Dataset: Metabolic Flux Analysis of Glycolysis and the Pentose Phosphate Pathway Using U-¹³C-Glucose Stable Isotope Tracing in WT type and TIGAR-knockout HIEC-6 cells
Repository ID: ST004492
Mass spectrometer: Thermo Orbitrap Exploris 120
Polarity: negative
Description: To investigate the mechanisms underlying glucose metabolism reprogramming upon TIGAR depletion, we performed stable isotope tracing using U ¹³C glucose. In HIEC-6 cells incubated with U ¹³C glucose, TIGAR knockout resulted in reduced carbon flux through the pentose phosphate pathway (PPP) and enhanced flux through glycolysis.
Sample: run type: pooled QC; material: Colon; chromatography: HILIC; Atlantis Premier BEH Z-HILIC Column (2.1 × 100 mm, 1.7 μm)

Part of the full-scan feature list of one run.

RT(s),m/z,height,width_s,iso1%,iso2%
101,129.0557,2.1e5,6,-,-
102,190.0543,1.1e6,5,8,4
102,229.9298,3.0e5,28,-,-
102,129.0193,2.4e5,4,-,-
102,172.9579,2.0e5,29,-,-
102,142.0509,1.8e5,5,-,-
102,275.0319,1.7e5,5,-,-
102,289.9795,2.3e5,4,15,9
102,148.0438,1.6e5,5,-,-
103,178.0509,3.3e5,4,-,-
103,120.0315,3.3e5,2,-,-
103,154.9473,2.9e5,29,-,-
104,188.0928,1.2e5,5,-,-
104,112.0516,1.6e5,6,-,-
105,271.9404,3.1e5,28,-,-
106,288.8988,1.6e5,28,-,-
107,120.0315,3.5e5,3,-,-
107,112.0516,1.7e5,14,-,-
108,151.0261,9.7e5,3,5,-
108,85.0043,2.9e5,15,-,-
108,250.9513,1.2e5,3,-,-
109,176.0386,1.8e5,5,-,-
109,114.9347,1.3e5,2,-,-
111,85.0043,3.1e5,4,-,-
111,186.1135,4.3e5,4,12,-
112,117.9286,2.9e5,2,-,-
113,120.0316,3.4e5,6,-,-
113,117.0557,2.1e5,2,-,-
114,120.0315,3.3e5,3,-,-
114,143.9914,2.1e5,28,-,-
115,141.0169,9.3e5,28,-,-
118,267.0734,1.0e6,4,13,-
118,117.9287,2.6e5,4,-,-
118,85.0043,2.8e5,5,-,-
118,317.9765,1.2e5,25,-,-
119,406.8896,1.2e5,27,-,-
119,119.9470,1.8e5,4,-,-
120,245.8947,1.8e5,15,-,-
121,243.8993,4.4e5,17,-,-
123,252.0877,7.4e5,4,15,-
124,163.8403,2.5e5,14,-,-
124,182.0128,1.8e5,4,-,-
124,211.9291,2.3e5,29,-,-
124,216.8803,1.3e5,16,-,-
125,116.9725,1.9e5,27,-,-
125,117.9287,2.6e5,6,-,-
125,165.8373,2.5e5,16,-,-
126,238.9127,3.5e5,33,-,-
126,304.9790,2.5e5,36,19,-
127,161.9356,2.1e5,32,-,-
127,144.0666,1.3e5,3,-,-
127,529.0927,1.2e5,7,-,-
128,142.9249,4.6e5,20,-,-
128,299.0207,2.4e5,8,-,-
128,247.0781,1.8e5,7,-,-
128,72.0090,9.3e5,3,-,-
128,188.0927,8.7e5,3,9,-
128,318.0286,6.3e5,3,18,-
128,159.9391,5.8e5,22,-,-
128,322.0608,4.8e5,8,14,-
128,342.0295,2.5e5,7,-,-
128,197.1546,2.1e5,11,-,-
128,236.0226,1.3e5,5,-,-
128,192.9114,1.3e5,6,-,-
128,98.0247,1.2e5,24,-,-
128,280.0124,1.0e6,6,-,-
128,203.0868,9.6e5,5,-,-
128,340.0336,7.0e5,7,-,-
128,427.1186,4.3e5,5,-,-
128,161.9136,3.5e5,6,-,-
128,634.1511,3.4e5,4,27,-
128,282.0075,3.3e5,6,17,21
128,738.2095,3.1e5,4,75,-
128,135.8948,3.0e5,4,-,-
128,938.2251,2.5e5,3,68,37
128,130.0509,1.8e5,3,-,-
128,820.2127,1.7e5,4,66,-
128,103.0553,1.4e5,4,-,-
128,287.9942,1.3e5,4,-,-
128,84.9387,1.3e5,2,-,-
128,714.1549,1.2e5,5,-,-
128,196.9034,1.2e5,8,-,-
129,449.0640,1.1e6,4,27,-
129,367.1065,8.1e5,4,20,-
129,136.8916,6.7e5,5,-,-
129,385.0702,5.1e5,4,25,36
129,632.1523,4.7e5,4,-,-
129,421.0468,3.9e5,5,-,-
129,222.0303,3.6e5,6,-,-
129,296.9367,3.1e5,4,-,-
129,448.0665,3.1e5,5,-,-
129,737.2105,2.7e5,3,-,-
129,99.9257,2.7e5,5,-,-
129,201.9965,2.7e5,3,-,-
129,298.1296,2.6e5,14,-,-
129,112.0516,2.2e5,33,-,-
129,101.9337,2.0e5,3,-,-
129,833.1667,2.0e5,4,72,-
129,165.0686,1.9e5,4,-,-
129,937.2250,1.6e5,3,-,-
129,234.0070,1.6e5,5,-,-
129,269.1395,1.5e5,5,-,-
129,648.1262,1.5e5,3,-,-
129,649.1251,1.4e5,4,-,-
129,754.1825,1.3e5,4,-,-
129,190.0680,1.2e5,2,-,-
129,220.0071,1.2e5,3,-,-
129,346.9803,4.9e5,5,-,-
129,297.9386,4.7e5,4,11,91
129,201.0710,4.4e5,4,-,-
129,301.9331,3.2e5,4,-,-
129,433.1355,2.9e5,4,-,-
129,316.8901,2.5e5,7,28,-
129,538.1932,2.4e5,3,28,-
129,411.1412,2.0e5,5,39,-
129,176.8953,1.8e5,6,-,-
129,256.9658,1.8e5,7,-,-
129,832.1674,1.6e5,4,-,-
129,614.1793,1.6e5,4,55,-
129,116.9210,1.5e5,3,-,-
129,532.1759,1.4e5,4,-,-
129,262.0486,1.3e5,5,-,-
129,246.9942,1.2e5,3,-,-
129,303.9308,1.2e5,4,-,-
129,91.0553,1.2e5,3,-,-
130,115.9207,1.1e6,2,-,-
130,633.1508,7.1e5,5,-,-
130,115.0400,5.5e5,3,-,-
130,528.0928,3.4e5,7,-,-
130,281.0092,2.7e5,7,-,-
130,243.1601,2.1e5,5,-,-
130,527.0944,2.0e5,7,-,-
130,71.0502,1.5e5,4,-,-
130,715.1537,1.4e5,6,64,-
130,118.9269,1.4e5,19,-,-
130,237.9164,1.2e5,30,-,-
130,103.0400,1.9e5,9,-,-
130,509.1212,1.4e5,6,-,-
130,610.0996,1.3e5,5,60,-
130,141.9285,1.3e5,14,-,-
131,316.9872,2.3e5,8,-,-
131,306.0834,1.6e5,7,-,-
133,130.0873,5.6e5,1,-,-
133,145.0268,2.6e5,2,-,-
133,160.0376,2.3e5,2,-,-
133,161.0217,1.8e5,2,-,-
133,146.0346,1.6e5,2,-,-
133,80.0016,1.5e5,2,-,-
133,96.0203,1.5e5,2,-,-
133,118.0159,1.2e5,2,-,-
133,121.0156,1.2e5,2,-,-
133,144.0315,1.2e5,2,-,-
134,171.8853,1.6e5,16,-,-
134,411.1070,2.6e5,5,-,-
134,351.0858,1.2e5,6,-,-
135,412.1049,7.0e5,4,25,-
135,317.1485,5.0e5,4,17,-
135,100.9335,4.3e5,1,-,-
135,160.0074,1.2e5,4,-,-
135,146.9659,8.9e5,8,-,-
135,209.1546,7.6e5,7,16,-
135,306.0493,5.6e5,7,-,-
135,483.1786,5.2e5,3,31,-
135,253.1445,3.9e5,6,23,-
135,267.0907,3.4e5,2,-,-
135,202.0384,2.0e5,6,-,-
135,565.1821,1.7e5,3,-,-
135,415.0798,1.7e5,5,-,-
135,390.0577,1.6e5,4,-,-
135,364.2814,1.3e5,3,-,-
135,293.0423,1.3e5,6,-,-
135,221.1547,1.3e5,6,-,-
136,243.0622,1.0e6,3,10,-
136,203.0868,9.0e5,4,-,-
136,115.9207,8.3e5,3,-,-
136,246.0281,7.9e5,6,-,-
136,215.0649,5.9e5,6,10,-
136,388.0608,5.4e5,4,-,-
136,312.9961,5.0e5,5,-,-
136,117.9287,4.9e5,16,-,-
136,283.0026,4.4e5,6,-,-
136,293.1760,4.3e5,6,22,-
136,247.0256,4.1e5,6,-,-
136,696.2309,3.5e5,3,-,-
136,188.0460,3.3e5,5,-,-
136,153.0305,3.2e5,3,-,-
136,263.9543,3.0e5,4,-,-
136,380.0973,2.9e5,4,-,-
136,343.1723,2.7e5,4,27,-
136,482.1804,2.3e5,4,-,-
136,430.2235,1.7e5,3,-,-
136,309.1728,1.7e5,6,-,-
136,612.2020,1.7e5,4,-,-
136,365.1667,1.6e5,4,-,-
136,236.1054,1.6e5,6,-,-
136,101.9338,1.5e5,4,-,-
136,546.1727,1.4e5,4,-,-
136,192.9113,1.4e5,6,-,-
136,168.0122,1.4e5,4,-,-
136,547.1717,1.4e5,4,-,-
